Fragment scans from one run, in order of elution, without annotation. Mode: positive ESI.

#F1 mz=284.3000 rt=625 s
266.281 100, 217.000 90
147.115 77, 232.238 69
263.893 69, 243.884 59
156.996 56, 282.279 47

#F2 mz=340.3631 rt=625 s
340.358 100, 135.121 8
338.342 8, 203.063 6
292.233 6, 205.039 6
285.331 6, 123.115 6
338.207 5, 292.104 5
335.949 5, 212.196 5
298.959 5, 240.233 4
303.307 4

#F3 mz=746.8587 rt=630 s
709.378 100, 710.385 24
711.380 13, 226.950 8
744.830 8, 711.494 7
712.402 7, 427.144 7
430.909 7, 158.962 6
264.130 6, 664.944 6
611.928 6, 292.958 5
367.336 5, 544.176 5
405.921 5, 647.778 5

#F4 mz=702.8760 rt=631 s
430.913 100, 498.900 37
226.951 34, 158.962 23
566.887 15, 567.892 12
431.916 12, 362.924 10
500.946 8, 634.894 8
699.509 8, 294.939 7
665.471 7, 159.967 7
677.776 6, 671.950 6
90.989 6, 439.746 5

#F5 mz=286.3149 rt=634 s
286.312 100, 284.295 67
284.339 11, 230.877 8
268.224 7, 172.099 6
84.052 5, 175.961 5
217.890 5, 220.926 5
262.951 5, 216.927 5
268.301 5, 218.934 5
134.034 5, 251.153 5
148.938 4, 243.887 4

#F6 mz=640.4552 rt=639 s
638.473 100, 430.914 87
226.953 73, 637.963 72
637.397 69, 629.445 65
283.263 64, 439.151 56
362.935 53, 570.840 48
507.142 41, 227.955 41
326.864 39, 504.781 39
566.902 38, 542.637 37
392.676 35, 594.011 35

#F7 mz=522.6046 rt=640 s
522.597 100, 184.890 9
520.583 7, 388.847 6
519.366 6, 271.316 5
320.873 4, 520.355 4
386.975 4, 519.833 4
158.962 4, 328.756 4
490.315 4, 457.104 4
515.356 4, 520.423 4
306.877 4, 191.034 3

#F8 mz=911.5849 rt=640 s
911.572 100, 657.347 24
658.349 14, 158.964 13
226.954 13, 909.547 9
631.259 8, 749.509 7
494.562 7, 909.650 6
498.830 6, 495.557 6
770.864 6, 237.220 6
159.120 6, 242.926 5
311.259 5, 555.236 5

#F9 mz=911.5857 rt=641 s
911.572 100, 226.952 29
657.341 28, 658.357 11
613.230 10, 631.255 10
362.933 9, 909.559 9
158.961 9, 909.637 9
405.256 8, 312.263 8
463.800 7, 826.610 7
218.760 7, 566.489 7
612.225 7, 551.962 7

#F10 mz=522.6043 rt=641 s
184.886 100, 320.865 91
270.315 87, 252.874 47
520.588 36, 519.344 28
519.258 26, 414.855 25
389.858 24, 149.136 23
185.134 23, 388.849 22
479.174 22, 226.944 21
498.910 20, 520.328 20
133.006 19, 292.152 18

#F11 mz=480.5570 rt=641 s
254.285 100, 441.285 96
242.280 92, 298.847 92
420.357 84, 271.320 80
467.360 80, 140.138 78
371.172 76, 375.209 76
180.888 74, 418.377 74
243.946 72, 341.241 72
464.516 72, 190.924 70
258.287 70, 270.316 62

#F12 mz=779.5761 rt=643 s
779.565 100, 226.949 43
777.564 22, 362.927 16
158.964 16, 306.947 15
472.907 14, 430.939 11
430.910 10, 244.926 10
497.169 10, 373.115 9
441.289 8, 456.830 8
759.939 8, 155.072 8
252.878 8, 271.149 8

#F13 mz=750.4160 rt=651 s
710.380 100, 709.377 94
711.381 69, 712.377 36
747.850 34, 746.839 29
226.951 22, 713.386 19
693.337 13, 161.132 12
457.866 11, 683.396 11
686.401 11, 697.220 11
598.613 10, 255.935 10
383.183 10, 614.349 10

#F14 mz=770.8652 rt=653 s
226.951 100, 362.927 30
430.915 26, 498.902 24
566.888 24, 158.963 15
634.877 13, 294.938 12
301.214 11, 235.141 10
432.912 9, 526.793 9
543.286 9, 135.054 8
230.991 8, 422.137 8
460.305 8, 500.911 7

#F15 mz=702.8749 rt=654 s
226.952 100, 430.912 46
158.964 33, 362.925 23
498.902 16, 566.893 14
634.883 13, 431.921 12
294.935 10, 566.797 9
699.980 9, 226.890 8
271.163 7, 497.906 7
159.965 7, 459.316 7
700.367 7, 269.948 7

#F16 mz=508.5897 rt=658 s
439.149 100, 226.947 73
235.138 73, 119.084 69
441.299 65, 507.010 65
346.796 62, 489.808 60
301.270 59, 476.803 59
372.171 56, 435.269 54
464.250 52, 306.892 51
434.829 51, 153.121 50
168.898 50, 475.240 50

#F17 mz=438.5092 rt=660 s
438.505 100, 371.162 13
214.252 4, 372.168 4
369.182 4, 333.162 3
242.296 3, 436.350 3
185.893 3, 288.913 3
226.949 3, 241.191 3
402.893 3, 436.399 3
375.332 3, 406.716 3
369.847 3, 435.329 3

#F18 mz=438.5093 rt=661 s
435.354 100, 371.160 98
164.167 74, 347.723 66
302.072 60, 244.749 52
373.155 52, 436.337 50
295.146 49, 192.180 48
301.170 48, 157.081 46
242.280 46, 307.872 46
372.170 45, 243.284 42

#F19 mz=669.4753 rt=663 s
226.954 100, 430.912 95
362.927 47, 158.964 43
465.215 31, 666.441 31
242.918 26, 294.942 25
227.962 22, 498.901 22
667.487 21, 661.527 20
667.127 19, 495.564 18
667.190 18, 352.900 17
163.101 17, 659.461 17

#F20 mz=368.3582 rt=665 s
368.353 100, 282.315 83
326.342 56, 283.317 30
252.874 17, 309.335 16
308.337 13, 278.785 11
261.919 10, 170.222 10
289.109 10, 345.071 9
254.882 8, 135.049 8
197.980 8, 327.343 8
167.007 7, 315.308 7

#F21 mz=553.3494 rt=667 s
497.277 100, 498.283 30
551.632 24, 551.354 23
550.635 16, 499.299 15
508.534 14, 441.214 14
442.211 10, 352.893 10
215.131 10, 310.132 9
488.853 9, 385.169 8
520.332 8, 482.538 8
465.773 8, 492.887 8

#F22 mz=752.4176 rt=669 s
709.381 100, 711.383 66
710.384 53, 712.384 49
750.560 18, 749.533 18
226.950 16, 653.309 12
249.158 11, 681.396 11
712.463 11, 669.462 11
386.244 10, 694.344 10
711.201 10, 514.413 10
693.357 10, 516.808 9

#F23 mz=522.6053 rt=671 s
522.598 100, 480.514 13
520.585 5, 226.948 4
519.326 4, 184.888 3
481.519 3, 386.181 3
453.165 3, 456.845 3
490.351 3, 216.924 2
200.957 2, 268.137 2
492.292 2, 211.001 2
251.088 2, 399.171 2

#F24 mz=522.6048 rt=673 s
522.599 100, 480.515 7
520.583 6, 226.949 4
388.857 3, 320.862 3
270.315 3, 519.444 2
520.315 2, 135.001 2
456.830 2, 519.343 2
385.169 2, 505.460 2
184.891 2, 242.289 2
489.297 2, 494.704 2

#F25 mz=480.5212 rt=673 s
480.514 100, 256.264 16
228.232 12, 229.229 4
269.258 4, 100.076 4
257.273 4, 446.790 4
135.010 4, 207.065 4
242.921 3, 102.094 3
242.246 3, 274.007 3
478.285 3, 326.343 3
312.329 3, 329.781 3

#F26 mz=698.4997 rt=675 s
226.951 100, 430.914 39
566.884 31, 362.931 23
498.901 23, 158.963 19
629.514 19, 294.937 13
412.446 11, 696.015 10
664.395 9, 358.880 9
379.921 8, 503.350 8
174.940 7, 223.119 7
311.294 7, 493.858 7

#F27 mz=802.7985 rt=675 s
226.949 100, 430.911 41
158.967 22, 362.926 22
498.901 18, 218.139 14
760.825 13, 735.472 12
566.886 12, 669.446 11
423.987 11, 82.892 11
665.419 10, 156.978 10
772.805 10, 146.125 9
634.883 9, 587.548 9

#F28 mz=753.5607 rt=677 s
709.380 100, 711.378 82
753.552 68, 712.369 50
710.385 43, 226.949 34
498.315 27, 621.412 18
751.584 17, 158.962 17
497.301 17, 749.536 15
446.866 15, 709.119 14
713.380 13, 362.915 12
750.536 12, 683.056 12

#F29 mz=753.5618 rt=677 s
709.384 100, 710.380 97
711.381 79, 712.377 66
497.305 58, 226.950 56
751.564 45, 158.968 32
227.955 27, 430.900 26
514.385 25, 751.521 24
362.920 23, 552.766 23
498.309 22, 750.507 22
702.953 21, 454.860 21

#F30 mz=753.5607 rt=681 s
753.549 100, 709.379 24
710.386 15, 712.384 14
497.310 13, 711.381 13
498.308 8, 499.323 7
226.948 7, 158.964 7
362.931 5, 713.385 5
447.896 4, 294.934 4
297.290 3, 653.316 3
588.880 3, 749.516 3

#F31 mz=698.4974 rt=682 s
698.487 100, 226.951 67
430.913 32, 158.965 22
362.921 19, 696.026 13
498.896 10, 566.897 10
634.411 9, 630.560 7
159.969 7, 696.662 7
515.870 7, 696.528 7
694.961 7, 526.834 6
181.084 6, 371.168 6

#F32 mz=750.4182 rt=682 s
709.377 100, 711.377 51
710.383 39, 497.311 31
746.848 27, 712.390 21
362.925 20, 498.324 17
747.853 14, 498.313 13
494.562 13, 713.394 12
693.342 12, 291.941 11
631.422 11, 496.303 11
695.364 10, 257.139 10

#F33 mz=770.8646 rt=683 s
226.951 100, 498.902 73
362.928 47, 158.963 34
566.890 26, 634.880 25
430.919 20, 431.916 12
227.961 12, 309.284 11
714.789 10, 68.901 10
498.384 9, 768.673 9
497.168 9, 228.954 9
159.967 8, 320.866 8

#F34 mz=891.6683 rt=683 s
226.951 100, 753.538 63
755.548 52, 754.556 52
591.257 40, 158.964 35
362.923 34, 887.588 28
592.271 25, 624.841 25
227.963 25, 888.574 23
467.380 23, 610.320 23
421.863 22, 352.898 22
440.866 21, 838.869 20

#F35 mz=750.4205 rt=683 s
709.378 100, 497.311 59
710.392 58, 711.382 38
747.848 34, 226.950 24
314.275 24, 746.848 23
712.376 19, 362.928 15
243.940 14, 661.383 13
95.085 12, 521.231 11
596.379 10, 489.187 10
681.485 10, 227.955 9

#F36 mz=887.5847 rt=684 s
753.541 100, 754.545 96
226.949 95, 609.279 76
592.261 68, 531.231 63
591.250 58, 362.925 56
494.557 55, 607.256 50
411.460 45, 853.764 45
560.226 43, 609.676 43
884.583 43, 529.216 43
494.310 40, 478.241 38

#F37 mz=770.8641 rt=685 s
226.950 100, 498.903 55
430.914 51, 634.873 45
362.928 44, 566.887 25
702.862 19, 158.964 19
294.940 16, 227.956 14
766.520 14, 767.563 12
692.471 11, 586.830 11
315.191 10, 411.109 10
111.117 10, 129.941 9

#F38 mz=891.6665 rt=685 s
753.546 100, 226.950 98
754.547 88, 888.570 61
888.695 47, 539.243 39
532.230 36, 887.563 36
497.305 32, 427.922 28
413.279 27, 757.525 27
163.154 26, 222.229 26
549.248 26, 549.546 25
251.254 24, 285.819 24

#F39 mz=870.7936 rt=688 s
226.950 100, 566.890 25
634.884 19, 158.962 17
494.571 17, 430.913 14
498.895 13, 805.581 13
358.171 12, 242.930 12
867.577 11, 396.252 10
488.839 10, 869.136 10
798.794 10, 431.930 9
500.902 9, 556.885 9

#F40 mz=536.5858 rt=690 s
284.297 100, 494.524 68
285.294 49, 158.969 47
534.852 47, 533.826 45
255.282 44, 282.287 44
492.539 42, 390.781 41
533.325 41, 318.876 39
533.372 39, 407.204 38
464.244 38, 495.297 38
534.337 38, 371.168 37

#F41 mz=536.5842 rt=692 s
284.298 100, 494.520 94
465.231 82, 478.536 70
534.903 69, 447.774 65
229.806 57, 284.877 57
504.815 57, 533.578 57
282.314 54, 489.798 54
196.970 53, 441.304 53
532.604 53, 533.459 53
286.318 51, 533.362 51

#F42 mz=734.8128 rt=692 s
226.952 100, 430.913 39
362.920 21, 158.964 21
698.509 19, 731.537 16
498.893 14, 732.834 14
598.821 11, 205.087 11
294.940 10, 268.158 9
516.882 9, 91.118 9
531.035 9, 666.424 9
319.234 8, 478.488 8

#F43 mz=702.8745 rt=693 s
430.914 100, 226.951 74
566.886 52, 498.902 42
362.925 39, 698.993 34
158.965 24, 699.981 22
432.918 21, 294.940 17
634.879 13, 699.485 13
431.918 12, 345.160 11
700.482 10, 700.583 10
635.421 10, 664.939 9

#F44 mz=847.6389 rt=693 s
430.915 100, 158.966 72
844.585 67, 226.950 61
844.086 55, 439.136 53
843.587 39, 718.790 39
843.665 38, 780.567 37
311.285 36, 646.821 35
844.696 35, 844.278 34
216.918 33, 578.840 33
94.073 32, 411.190 31

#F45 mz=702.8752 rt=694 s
430.913 100, 226.952 68
362.927 51, 698.989 42
498.901 34, 566.890 26
699.496 22, 699.985 20
158.965 20, 227.950 13
431.918 11, 669.462 10
294.939 9, 247.837 6
634.877 6, 83.048 6
300.331 6, 430.982 6

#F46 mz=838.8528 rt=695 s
226.951 100, 566.892 31
430.916 24, 158.965 24
702.866 20, 498.906 20
634.871 20, 362.930 19
567.898 17, 294.937 13
704.865 10, 159.020 9
636.881 9, 627.694 9
149.024 8, 635.385 8
228.960 7, 699.481 7

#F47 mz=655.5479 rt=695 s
655.539 100, 373.281 48
226.951 30, 243.943 15
374.287 10, 653.435 9
653.938 9, 158.958 8
467.785 8, 585.369 8
173.082 8, 200.957 7
619.351 7, 620.403 7
161.064 7, 373.168 7
601.426 7, 591.477 6

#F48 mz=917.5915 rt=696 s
917.581 100, 621.270 53
226.952 34, 622.275 22
639.277 20, 579.262 18
430.916 17, 640.284 13
551.266 13, 623.260 13
552.290 10, 591.252 10
899.572 10, 362.928 9
638.275 8, 620.267 8
634.869 7, 590.248 7

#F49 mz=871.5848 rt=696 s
226.951 100, 592.269 43
593.273 40, 430.913 37
566.885 21, 594.277 20
533.255 19, 534.258 18
158.964 17, 362.924 16
867.529 14, 868.574 12
294.937 11, 146.123 10
867.731 10, 597.630 10
498.902 10, 516.459 10

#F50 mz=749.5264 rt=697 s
749.516 100, 709.375 60
710.380 59, 711.381 59
226.952 40, 746.847 39
747.859 39, 495.289 31
684.437 16, 494.569 15
430.919 15, 243.089 13
605.375 12, 714.482 12
249.174 11, 256.961 11
546.031 11, 680.066 11

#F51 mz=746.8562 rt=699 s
709.380 100, 495.293 79
746.853 58, 710.381 36
311.261 29, 693.360 24
97.030 24, 226.952 22
675.482 21, 711.375 21
496.297 16, 431.913 16
744.828 16, 608.896 15
743.487 15, 387.289 15
312.263 14, 482.276 14

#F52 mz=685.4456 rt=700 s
685.436 100, 683.432 5
226.951 4, 362.926 3
682.559 2, 158.964 2
214.156 2, 613.517 2
296.270 2, 479.275 2
484.920 2, 683.496 2
384.186 2, 556.860 2
185.137 2, 371.338 2
494.559 2, 587.836 2

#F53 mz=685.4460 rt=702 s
685.438 100, 226.950 1
682.559 1, 683.590 1
681.559 1, 362.933 1
430.908 1

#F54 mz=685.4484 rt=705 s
685.438 100

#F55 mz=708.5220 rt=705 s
495.264 100, 551.326 66
663.452 63, 496.268 37
664.455 31, 552.331 25
439.203 24, 607.387 14
608.391 10, 440.207 9
665.464 7, 497.274 6
553.334 6, 383.139 6
226.950 5, 430.926 4
706.457 4, 498.283 3

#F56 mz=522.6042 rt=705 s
522.597 100, 520.583 6
184.888 6, 282.315 5
270.311 5, 445.719 5
520.357 4, 320.898 4
518.841 4, 373.023 3
388.853 3, 519.353 3
226.947 3, 352.904 3
263.116 3, 252.885 3
317.893 3, 216.923 3

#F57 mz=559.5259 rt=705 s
218.928 100, 326.940 90
352.890 90, 200.951 88
259.081 88, 226.941 86
301.913 86, 245.263 84
555.826 84, 557.439 80
525.334 78, 309.176 76
557.540 75, 284.962 73
516.513 73, 556.354 71
557.347 71

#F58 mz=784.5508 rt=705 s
122.096 100, 685.440 58
123.091 48, 226.951 23
686.442 19, 687.448 14
515.895 13, 362.927 10
107.074 10, 430.914 9
125.109 8, 174.938 8
723.425 8, 379.919 7
452.295 7, 118.078 7
124.087 7, 298.923 7

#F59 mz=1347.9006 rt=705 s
685.434 100, 686.439 49
1347.893 25, 687.440 18
226.952 14, 430.911 11
566.877 10, 1178.774 9
161.021 8, 227.953 7
770.829 7, 1153.575 6
1032.781 6, 226.866 6
1301.665 6, 1325.241 6
463.068 6, 1001.745 6

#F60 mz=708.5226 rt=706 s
495.267 100, 663.456 91
708.514 84, 551.329 57
664.459 35, 496.270 32
439.203 31, 607.389 18
440.206 15, 552.329 14
665.461 12, 608.394 12
497.270 11, 553.336 7
666.468 4, 705.474 4
552.392 3, 437.169 3

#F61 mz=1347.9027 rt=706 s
685.435 100, 686.437 31
687.441 19, 1347.894 13
362.928 12, 226.953 9
566.895 8, 594.852 8
1307.021 8, 430.915 7
1036.630 6, 294.934 6
838.826 6, 1262.888 6
442.817 5, 728.482 5
403.780 5, 1311.702 5

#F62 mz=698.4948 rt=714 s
226.953 100, 430.913 37
566.885 34, 698.485 23
362.925 18, 498.899 18
294.936 15, 158.965 13
696.666 12, 185.941 11
634.886 11, 311.302 9
639.540 9, 354.907 9
115.049 8, 635.447 8
364.941 8, 668.979 8

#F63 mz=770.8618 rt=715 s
226.951 100, 430.916 37
566.889 36, 498.901 34
362.921 28, 158.964 19
227.953 12, 228.964 12
634.876 11, 294.940 10
702.876 10, 767.555 10
200.956 9, 567.884 9
235.137 8, 216.921 8
462.856 8, 443.288 8

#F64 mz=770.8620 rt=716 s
226.951 100, 430.912 52
158.964 40, 498.904 35
566.891 33, 634.884 28
362.927 27, 108.077 14
702.872 14, 431.928 10
212.246 10, 228.959 10
346.767 10, 446.963 9
174.935 9, 502.945 9
637.594 8, 314.665 8

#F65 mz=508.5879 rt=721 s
372.169 100, 226.955 79
282.314 69, 439.144 57
442.221 48, 254.281 45
258.273 42, 359.103 39
152.068 37, 302.950 37
306.891 37, 504.932 37
506.562 36, 158.962 35
245.228 35, 257.299 34
370.026 33, 506.344 33

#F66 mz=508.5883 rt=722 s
306.891 100, 257.305 98
506.517 98, 441.146 96
254.289 91, 440.147 91
506.368 89, 274.811 87
315.152 87, 256.256 85
90.974 83, 474.302 83
464.515 80, 492.552 78
147.981 76, 226.968 74
256.299 70, 371.165 70

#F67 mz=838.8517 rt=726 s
226.952 100, 702.857 33
566.892 25, 362.923 20
430.913 19, 634.874 19
158.964 12, 498.902 9
294.940 9, 198.964 7
583.259 7, 187.037 6
770.866 6, 837.078 6
227.959 5, 227.019 5
420.214 5, 173.024 5

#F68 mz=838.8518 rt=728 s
226.952 100, 702.862 47
566.889 34, 158.962 31
362.927 31, 634.871 20
430.913 20, 498.898 18
770.851 10, 703.863 10
567.893 6, 170.048 5
273.129 5, 570.982 5
431.916 5, 759.011 5
432.918 5, 633.145 5

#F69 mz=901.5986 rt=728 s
226.951 100, 591.264 36
158.963 31, 563.268 27
901.588 23, 430.914 22
898.573 17, 634.880 16
702.853 16, 362.930 14
770.857 14, 531.233 14
623.279 14, 566.888 13
460.211 12, 592.290 12
899.698 12, 692.834 11

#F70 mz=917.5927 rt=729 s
917.580 100, 551.263 55
552.270 40, 226.949 36
537.226 31, 639.283 22
621.268 20, 553.274 14
578.248 13, 638.263 12
579.260 10, 613.242 10
566.890 10, 158.963 9
645.271 9, 622.283 9
608.264 8, 242.922 8

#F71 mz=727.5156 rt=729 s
685.434 100, 686.440 40
687.441 13, 226.951 7
430.912 6, 688.475 4
685.984 4, 723.570 4
388.842 4, 689.391 3
158.964 3, 419.969 2
566.891 2, 725.592 2
220.872 2, 161.109 2
227.958 2, 216.937 2

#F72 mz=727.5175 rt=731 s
685.436 100, 686.438 42
687.447 19, 727.508 14
226.953 8, 252.878 5
545.785 3, 594.861 3
430.917 3, 685.355 3
208.100 3, 613.428 3
671.546 3, 685.250 3
685.292 3, 663.474 3
227.956 3, 293.310 3

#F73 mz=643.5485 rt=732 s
373.280 100, 640.441 86
226.955 56, 430.911 42
640.941 37, 374.289 35
641.452 27, 401.312 26
612.436 25, 640.579 25
599.514 23, 611.924 23
507.032 21, 577.726 21
634.201 21, 158.967 20
161.069 20, 469.297 20

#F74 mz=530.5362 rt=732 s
226.950 100, 528.550 25
497.324 19, 498.921 18
528.197 17, 277.192 16
123.124 15, 430.918 15
218.080 15, 290.006 15
352.799 15, 286.890 14
422.195 14, 425.862 13
158.965 12

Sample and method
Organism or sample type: Cyanobacteria
MS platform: maXis
Study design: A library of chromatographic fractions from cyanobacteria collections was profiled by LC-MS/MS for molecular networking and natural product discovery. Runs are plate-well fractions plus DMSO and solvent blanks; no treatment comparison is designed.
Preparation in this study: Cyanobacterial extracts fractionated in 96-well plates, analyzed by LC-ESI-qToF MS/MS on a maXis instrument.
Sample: method: LC-ESI-qToF MS/MS, maXis
Project: Cyanobacteria
